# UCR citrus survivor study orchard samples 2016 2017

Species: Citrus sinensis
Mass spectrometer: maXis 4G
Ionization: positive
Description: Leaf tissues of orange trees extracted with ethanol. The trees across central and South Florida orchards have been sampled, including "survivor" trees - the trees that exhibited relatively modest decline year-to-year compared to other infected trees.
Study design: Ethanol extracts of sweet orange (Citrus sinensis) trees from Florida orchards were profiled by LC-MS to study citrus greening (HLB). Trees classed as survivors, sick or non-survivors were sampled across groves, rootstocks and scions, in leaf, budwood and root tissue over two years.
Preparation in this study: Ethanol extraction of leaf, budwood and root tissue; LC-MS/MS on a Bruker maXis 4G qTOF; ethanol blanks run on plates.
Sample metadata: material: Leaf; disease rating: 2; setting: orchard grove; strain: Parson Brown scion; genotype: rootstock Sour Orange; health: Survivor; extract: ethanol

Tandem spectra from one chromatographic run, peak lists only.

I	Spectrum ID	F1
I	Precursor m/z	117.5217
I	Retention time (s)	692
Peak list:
    92.9470=1.00
    76.9331=0.96
    115.9579=0.92
    76.9197=0.80

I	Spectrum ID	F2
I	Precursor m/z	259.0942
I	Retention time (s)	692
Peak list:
    259.0926=1.00
    229.0491=0.18
    244.0667=0.16
    234.8984=0.14
    252.9421=0.14
    205.0523=0.12
    243.0695=0.12
    249.9545=0.11
    147.0446=0.10
    202.0975=0.10
    227.0628=0.09
    253.9046=0.09
    230.0524=0.08
    189.0486=0.08

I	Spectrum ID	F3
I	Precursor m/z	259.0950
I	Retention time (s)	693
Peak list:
    259.0930=1.00
    229.0439=0.28
    243.0606=0.27
    217.0545=0.22
    235.8910=0.21
    187.1041=0.18
    197.1883=0.13
    146.0424=0.13
    201.0198=0.12
    227.0638=0.12
    244.0659=0.11
    134.0567=0.10
    202.0759=0.10
    135.9657=0.10

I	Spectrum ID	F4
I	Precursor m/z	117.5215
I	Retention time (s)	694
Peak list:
    94.9445=1.00
    107.0213=0.97
    76.9340=0.44

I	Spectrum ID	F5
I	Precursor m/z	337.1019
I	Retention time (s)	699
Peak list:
    337.1038=1.00
    207.1042=0.13
    135.1171=0.12
    174.8722=0.10
    295.8627=0.10
    218.9018=0.09
    271.8823=0.08
    137.9731=0.08
    151.0977=0.08
    335.2599=0.07
    329.8779=0.07
    272.8210=0.06
    296.9578=0.06
    233.8933=0.06

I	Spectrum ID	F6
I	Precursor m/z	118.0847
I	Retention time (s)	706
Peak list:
    118.0848=1.00
    115.9554=0.04
    76.9335=0.04

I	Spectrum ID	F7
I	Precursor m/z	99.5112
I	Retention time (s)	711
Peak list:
    99.5093=1.00
    97.0088=0.45
    88.0034=0.21
    97.5096=0.11

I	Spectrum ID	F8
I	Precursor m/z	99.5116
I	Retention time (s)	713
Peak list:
    97.0078=1.00
    92.9504=0.32
    88.0017=0.15

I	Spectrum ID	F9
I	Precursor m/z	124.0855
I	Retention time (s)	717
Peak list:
    124.0853=1.00
    83.0573=0.04
    84.0481=0.02
    116.9629=0.01

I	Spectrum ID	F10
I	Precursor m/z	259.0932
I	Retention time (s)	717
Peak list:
    259.0929=1.00
    229.0510=0.16
    217.0905=0.12
    205.0491=0.12
    210.8889=0.08
    216.8981=0.08
    231.1033=0.07
    100.9819=0.07
    195.9233=0.07
    243.0671=0.07
    217.0501=0.06
    240.1761=0.06
    227.0692=0.06
    238.8755=0.06

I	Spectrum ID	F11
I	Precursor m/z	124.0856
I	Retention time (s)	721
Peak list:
    124.0856=1.00
    115.9609=0.01

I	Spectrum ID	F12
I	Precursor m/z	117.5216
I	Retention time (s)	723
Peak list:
    75.0535=1.00
    76.9310=1.00
